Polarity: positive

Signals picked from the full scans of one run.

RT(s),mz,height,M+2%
635,162.103,7.6e3,-
635,191.128,6.9e3,-
635,204.122,6.4e3,-
635,177.113,5.6e3,-
635,420.882,5.1e3,-
635,175.097,4.2e3,-
635,561.410,4.0e3,-
635,583.877,3.9e3,-
635,605.436,3.5e3,-
635,215.128,2.9e3,-
635,649.462,2.7e3,-
636,110.071,1.3e4,-
636,206.138,1.1e4,-
636,213.113,6.6e3,-
636,207.123,6.4e3,-
636,190.108,5.7e3,-
636,90.977,5.0e3,-
636,714.452,3.0e3,-
636,163.098,1.4e4,-
636,184.985,1.2e4,-
636,231.138,1.0e4,-
636,291.887,7.9e3,-
636,306.894,7.9e3,-
636,432.277,6.0e3,-
636,492.812,1.3e4,-
636,870.546,1.3e4,-
636,362.885,1.2e4,-
636,544.337,4.6e3,-
636,806.086,1.4e4,-
636,410.762,1.4e4,-
636,216.950,1.3e4,-
636,776.555,1.3e4,-
636,778.552,1.3e4,-
636,771.550,1.2e4,-
636,425.783,1.2e4,-
636,223.990,1.2e4,-
636,529.724,1.2e4,-
636,753.543,1.2e4,-
636,456.754,1.0e4,-
636,425.310,9.9e3,-
636,199.950,9.7e3,-
636,406.789,9.7e3,-
636,336.220,9.5e3,-
636,764.547,8.9e3,-
636,360.845,8.7e3,-
636,381.742,8.6e3,-
636,403.756,8.4e3,-
636,453.785,8.1e3,-
636,343.194,8.0e3,-
636,457.759,8.0e3,-
636,399.976,7.9e3,-
636,457.262,7.9e3,-
636,445.820,7.7e3,-
636,854.692,7.2e3,-
636,822.638,7.2e3,-
636,478.761,6.9e3,-
636,361.268,6.7e3,-
636,739.457,6.3e3,-
636,435.311,6.2e3,-
636,700.528,6.0e3,-
636,394.749,5.7e3,-
636,802.676,5.7e3,-
636,398.342,5.7e3,-
636,423.772,5.5e3,-
636,438.243,5.2e3,-
636,738.526,4.8e3,-
636,611.542,4.5e3,-
636,401.873,4.4e3,-
637,383.762,1.2e4,-
637,463.257,1.2e4,-
637,294.836,1.0e4,-
637,490.816,1.0e4,-
637,473.735,1.0e4,-
637,265.900,1.0e4,-
637,507.370,9.7e3,-
637,736.585,9.0e3,-
637,629.548,8.5e3,-
637,173.928,8.5e3,-
637,412.277,8.0e3,-
637,475.216,7.7e3,-
637,831.698,7.3e3,-
637,461.803,7.1e3,-
637,730.584,5.8e3,-
637,625.512,5.7e3,-
637,378.208,5.3e3,-
637,421.776,5.3e3,-
637,729.582,5.1e3,-
637,102.955,4.8e3,-
637,561.524,4.8e3,-
637,486.746,4.7e3,-
637,312.918,4.6e3,-
637,926.516,4.4e3,-
637,299.890,1.4e4,-
637,167.986,1.3e4,-
637,339.289,9.6e3,-
637,480.308,9.1e3,-
637,481.234,9.0e3,-
637,575.502,8.9e3,-
637,606.555,8.1e3,-
637,601.512,6.8e3,-
